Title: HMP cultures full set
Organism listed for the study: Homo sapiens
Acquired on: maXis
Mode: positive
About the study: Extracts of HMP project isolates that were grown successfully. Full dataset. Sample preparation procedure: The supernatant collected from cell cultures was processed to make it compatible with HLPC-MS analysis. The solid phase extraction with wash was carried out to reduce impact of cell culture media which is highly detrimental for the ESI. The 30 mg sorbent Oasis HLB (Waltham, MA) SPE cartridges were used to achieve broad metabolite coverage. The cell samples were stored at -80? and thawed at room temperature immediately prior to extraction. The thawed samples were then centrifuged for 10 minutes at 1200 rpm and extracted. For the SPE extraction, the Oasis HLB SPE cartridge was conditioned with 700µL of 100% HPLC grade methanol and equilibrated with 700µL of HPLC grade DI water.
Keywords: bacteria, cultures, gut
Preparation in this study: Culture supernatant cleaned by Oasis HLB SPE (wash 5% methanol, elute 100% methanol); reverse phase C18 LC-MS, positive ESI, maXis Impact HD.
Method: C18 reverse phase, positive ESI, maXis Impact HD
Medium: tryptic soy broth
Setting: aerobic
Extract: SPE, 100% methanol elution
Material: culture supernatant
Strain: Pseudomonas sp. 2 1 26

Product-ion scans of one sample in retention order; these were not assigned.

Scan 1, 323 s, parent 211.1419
86.0977=6
98.0501=13
107.9446=3
114.0879=5
126.0602=5
138.1216=3
151.0385=5
154.0704=3
155.1504=4
155.9714=5
180.0809=5
183.1386=3
184.1461=2
193.9973=4
211.1411=100

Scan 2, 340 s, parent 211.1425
86.0902=10
97.9836=5
114.0861=3
130.9967=3
138.0499=3
138.1236=4
149.0103=4
152.9467=2
154.0692=2
162.0022=4
164.9906=5
169.0591=3
183.0183=4
183.1452=10
189.0827=3
194.1196=2
211.1409=100

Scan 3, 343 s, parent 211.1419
86.0537=2
86.0894=14
95.9349=2
98.0544=3
112.0589=2
114.0808=4
129.9750=2
137.1214=2
154.0669=7
155.0178=3
168.9720=2
177.0267=3
177.9503=2
183.1408=2
198.9480=3
199.0283=2
211.1418=100

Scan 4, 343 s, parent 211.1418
84.9521=10
85.0262=3
86.0891=22
98.0605=7
111.0588=5
112.0677=6
131.0019=5
131.9226=5
149.0121=6
154.0696=4
166.1176=8
182.1318=3
183.1431=7
193.9865=5
197.9963=4
211.1438=100

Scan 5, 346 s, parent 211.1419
86.0899=11
98.0593=6
105.0583=3
114.0891=3
119.9232=3
120.0731=2
154.0676=7
165.1181=3
168.1371=5
168.9174=3
183.1431=3
195.1158=4
195.9826=5
211.1432=100

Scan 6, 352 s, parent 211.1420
83.0098=5
86.0893=9
97.0939=3
110.0571=5
114.0861=6
115.9952=2
138.1239=3
143.9966=3
153.9331=4
154.0704=3
168.0742=3
168.1432=3
173.0922=4
183.1442=10
187.0866=4
209.2465=2
211.1417=100

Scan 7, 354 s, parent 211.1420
74.9227=5
86.0911=17
98.0528=5
113.0676=8
123.0366=3
123.1103=4
138.1248=9
150.0552=5
154.0704=9
154.9988=5
179.0381=9
183.1490=6
186.9674=3
194.1180=4
197.0230=6
211.1423=100

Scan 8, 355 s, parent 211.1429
86.0868=7
98.0521=7
99.0568=4
114.0853=4
154.0676=14
165.1412=5
183.1486=4
201.1591=2
211.1413=100

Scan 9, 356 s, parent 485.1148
80.9404=2
93.0457=2
109.0990=3
137.0967=2
204.0410=2
206.9568=2
214.9562=3
225.0383=2
228.2314=1
251.9831=2
271.8917=2
272.8597=1
292.9315=1
298.8839=1
301.0122=2
316.1144=2
325.0500=1
332.9188=2
365.1099=2
365.1513=2
365.9023=2
401.1138=1
409.2703=1
413.8342=2
434.2222=1
448.2480=2
454.8931=2
464.9809=1
467.1578=1
475.3027=1
482.3052=3
482.3653=2
485.1139=100

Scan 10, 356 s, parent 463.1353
91.0502=5
169.0335=6
182.0851=5
190.9984=9
192.0004=5
198.9881=7
209.0129=10
223.0641=15
225.0064=11
225.0425=100
226.0373=29
227.0253=21
229.0222=9
233.1285=6
266.0456=6
268.9736=6
281.0262=7
281.0511=12
283.0179=9
285.0087=19
285.9944=7
293.0251=6
297.0838=13
299.0626=53
300.0587=10
301.0601=10
302.9290=5
311.1881=7
343.0476=11
355.0771=18
359.0366=22
373.0521=7
375.0776=6
410.7456=6
446.2923=7
448.0829=6

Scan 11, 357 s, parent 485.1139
132.9590=3
169.0513=2
187.0196=3
198.8585=2
223.0043=3
225.0215=4
225.0618=3
256.8429=2
265.0549=2
275.0271=2
278.1166=1
283.9071=2
288.9512=2
297.9316=3
302.0623=2
315.0956=3
319.0612=2
322.0865=2
334.0421=2
335.2315=2
369.2285=1
376.0163=3
377.0414=1
387.8806=2
388.8453=2
394.2291=2
422.1948=2
428.0165=2
428.8167=1
428.9732=2
438.9053=2
443.0030=3
459.1703=1
477.1081=1
478.0361=2
485.1154=100

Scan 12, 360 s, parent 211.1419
82.0546=6
86.0918=13
98.0530=4
117.0363=8
127.0800=5
138.1225=14
140.1273=4
154.0636=13
156.1469=6
166.1239=8
168.1358=7
183.1486=16
185.1567=7
186.9853=5
187.9131=5
193.0842=4
201.0058=5
209.1289=5
211.1419=100

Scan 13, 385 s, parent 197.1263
98.0537=12
99.0585=5
100.0669=15
117.9275=6
124.0653=10
124.1115=8
154.0783=10
174.9685=7
197.1268=100

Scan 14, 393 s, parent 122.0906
83.0548=9
103.0419=6
105.0642=100
116.9397=6
122.0894=31

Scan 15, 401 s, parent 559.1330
159.1106=3
162.9027=2
163.0136=4
198.9274=4
211.0049=4
223.0629=2
224.8997=5
225.0417=6
227.0350=3
233.1283=4
245.1277=3
247.8766=2
267.0031=4
267.9955=2
268.9956=4
285.0320=5
288.0220=2
299.0605=5
300.0567=2
304.0255=4
322.9962=3
357.0332=2
372.0844=2
373.1139=3
374.1062=3
384.7683=4
393.2178=2
432.0888=3
455.2348=3
555.8511=3
559.1326=100

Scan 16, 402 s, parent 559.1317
76.0302=1
162.8980=1
190.9656=1
202.9005=1
207.0958=1
209.0019=1
223.0001=1
223.0685=1
224.0678=3
225.0411=1
225.0646=1
227.0455=4
229.0133=1
260.8580=1
276.8366=1
281.0377=1
287.0056=1
298.0551=1
299.0823=3
300.0651=2
301.0579=3
302.2086=1
303.2152=1
305.0184=1
355.0688=2
356.0599=4
357.0572=3
371.1071=2
373.0989=3
413.3420=1
454.6673=1
454.9827=1
466.9806=1
475.0795=1
544.0860=1
559.1309=100

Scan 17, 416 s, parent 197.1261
98.0497=5
100.0694=8
141.9539=6
143.9647=6
146.0217=3
151.1227=6
153.9582=4
154.0693=25
169.1261=11
172.9712=10
173.2022=7
197.1273=100

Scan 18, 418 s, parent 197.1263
98.0542=15
100.0694=4
113.0667=4
124.0993=4
141.1392=6
154.0661=5
166.0943=9
169.1090=6
169.1301=13
172.9706=4
173.0768=6
192.9148=10
197.1275=100

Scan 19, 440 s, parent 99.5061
78.9914=41
87.9984=28
89.9462=28
97.0054=100
97.0221=23
97.9995=26

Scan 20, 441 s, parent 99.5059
83.9912=11
87.9972=23
95.9446=7
97.0039=100

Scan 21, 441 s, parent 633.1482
167.0429=3
191.9684=3
197.1255=2
209.0119=5
222.0941=2
223.0690=2
225.0452=3
227.0441=1
264.8482=2
268.0057=2
281.0493=1
283.0153=2
284.8068=5
285.0065=2
286.0109=3
287.0059=2
299.0670=2
301.0558=2
333.0161=2
355.0656=2
356.0648=3
357.0615=4
358.0602=1
373.0919=6
381.8894=1
389.8384=2
430.0853=2
492.1274=2
513.7602=2
530.8137=1
542.7988=1
593.5345=2
613.0128=2
625.6654=2
630.0776=1
633.1502=100

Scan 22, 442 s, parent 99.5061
78.9925=20
83.9901=21
87.9971=20
97.0040=100

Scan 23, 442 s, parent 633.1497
75.0353=2
112.0701=1
167.0492=2
191.0015=1
200.8669=2
223.0620=3
224.0611=1
225.0455=3
226.0427=2
227.0425=3
267.0001=3
268.0069=1
284.8142=2
287.0135=3
297.0843=1
298.0835=1
299.0609=3
300.0596=3
301.0621=1
301.0909=1
355.0746=1
356.0628=4
359.0575=3
364.0113=1
371.0970=3
373.1237=1
391.9212=1
431.0817=2
447.1005=1
448.1171=1
469.8867=1
515.9341=1
605.6035=2
609.2554=1
610.6374=1
633.1487=100

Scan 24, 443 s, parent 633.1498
80.9393=2
82.9398=3
146.0166=3
167.0498=4
180.8774=3
209.0025=2
211.0032=2
222.0157=3
224.0596=4
225.0394=5
226.0459=2
227.0346=2
299.0718=4
300.0699=3
301.0563=4
337.8264=2
356.0798=3
357.0652=3
360.0355=3
373.0955=8
374.0754=2
390.1091=3
394.7619=2
401.9283=2
418.7331=2
428.6810=2
446.1587=3
448.8479=3
453.2355=2
478.6528=2
479.1445=3
532.2295=2
562.8084=3
618.5513=5
630.4746=2
633.1481=100

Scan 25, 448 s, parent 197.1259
80.9448=8
117.9316=3
122.0902=9
124.1073=12
126.0313=5
127.9961=6
153.0567=5
154.0704=13
154.0952=7
186.9902=7
197.1256=100

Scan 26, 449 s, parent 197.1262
98.0552=12
124.0993=22
139.9830=6
141.1294=5
152.9789=6
154.0702=6
154.9759=8
192.9537=6
197.1263=100

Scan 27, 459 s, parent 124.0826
79.0455=13
93.0500=13
116.9658=9
124.0818=100

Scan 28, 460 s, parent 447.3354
81.0652=18
83.0779=11
84.0745=58
85.0939=32
87.0936=9
95.0781=48
97.0904=17
101.1052=20
102.1003=15
109.0983=12
111.1108=32
124.1141=15
129.0985=9
130.0858=9
137.1256=21
143.9925=11
205.1969=9
207.2081=29
230.8940=11
266.0823=28
283.1008=11
284.0872=21
285.0887=9
289.1315=9
295.3039=11
299.2612=47
300.2623=14
301.1183=100
302.1236=15
303.1194=9
352.8267=9
354.8322=9
369.3411=28
370.3362=31
385.0520=10
420.7001=9

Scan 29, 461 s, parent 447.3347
81.0628=17
84.0773=7
85.0939=22
95.0765=14
97.0960=22
109.1078=9
111.1126=32
123.1124=9
129.0992=21
137.1185=9
151.1357=9
153.0388=9
162.9029=8
166.1663=7
183.9757=11
185.1349=12
199.0000=10
204.1184=10
225.2366=9
256.1010=9
266.0834=10
269.1167=11
270.0619=9
277.2944=9
283.1038=9
284.0911=11
285.8167=11
296.3011=7
299.2579=59
301.1152=100
302.1191=11
324.9791=7
335.2968=9
357.1496=15
369.3391=16
438.7263=8

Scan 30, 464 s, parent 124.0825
79.0455=7
106.0687=17
124.0824=100

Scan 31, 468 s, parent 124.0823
105.9468=5
106.0689=10
124.0822=100

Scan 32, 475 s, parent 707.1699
115.0305=1
223.0629=3
224.0649=2
225.0585=4
226.0427=3
227.0308=2
228.0431=1
229.0216=2
267.1123=1
271.9736=1
284.0471=2
285.0068=2
287.0096=3
298.0875=1
299.0634=4
300.0614=2
301.0544=2
337.0487=2
342.0231=1
353.9205=1
355.0780=3
356.0724=4
357.0683=3
360.0316=1
371.1040=5
372.0974=3
373.0999=8
374.0996=3
383.7611=2
429.0994=3
431.0813=2
447.1144=3
448.1214=1
540.9616=1
703.4561=2
707.1709=100

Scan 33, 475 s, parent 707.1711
75.0344=2
90.9728=1
147.0562=1
149.0372=1
162.9041=2
223.0641=1
225.0415=4
225.0640=1
283.0440=1
285.0326=1
286.0236=1
287.0109=2
298.0911=3
299.0501=1
299.0756=1
300.0616=1
301.0623=2
347.0009=1
355.0655=2
357.0593=2
360.0450=1
361.0254=1
371.0978=3
372.0975=2
373.1075=3
374.0811=2
431.0939=4
446.7051=1
447.0995=2
449.1172=1
451.8513=1
504.1060=1
521.1410=1
679.5692=1
691.4160=1
707.1725=100

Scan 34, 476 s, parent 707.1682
80.9407=3
149.0550=3
162.9125=4
167.0542=6
189.0224=3
191.0065=4
211.0094=4
216.9150=3
219.1003=3
223.0609=3
225.0475=4
226.0809=2
229.0186=3
231.0658=3
233.1271=4
267.1034=4
268.1672=3
268.9557=3
285.0054=5
286.0056=3
297.8259=3
298.0883=4
298.9934=3
299.0628=6
304.8238=3
304.9498=3
317.0472=3
326.8519=3
343.7744=3
356.0688=5
357.0732=7
374.0977=4
394.8825=4
457.0756=2
564.9927=3
707.1744=100

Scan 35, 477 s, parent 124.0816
94.8588=7
95.0533=4
106.0710=3
116.9614=6
124.0814=100

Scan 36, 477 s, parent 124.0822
80.0437=6
83.0548=8
95.0419=7
102.9351=8
112.0302=6
115.9577=7
116.9664=9
124.0817=100

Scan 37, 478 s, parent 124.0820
116.9745=8
124.0823=100

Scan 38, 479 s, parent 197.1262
98.0573=9
115.9581=8
117.9266=6
123.0743=6
124.1042=17
154.0714=13
178.9896=9
190.9514=10
197.1274=100

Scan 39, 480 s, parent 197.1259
98.0525=13
109.0642=7
124.1062=10
131.9710=6
197.1264=100

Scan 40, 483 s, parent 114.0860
74.9246=11
81.9879=9
90.9298=7
98.9985=7
100.0011=10
101.0039=12
108.0058=12
109.0075=10
114.0871=100
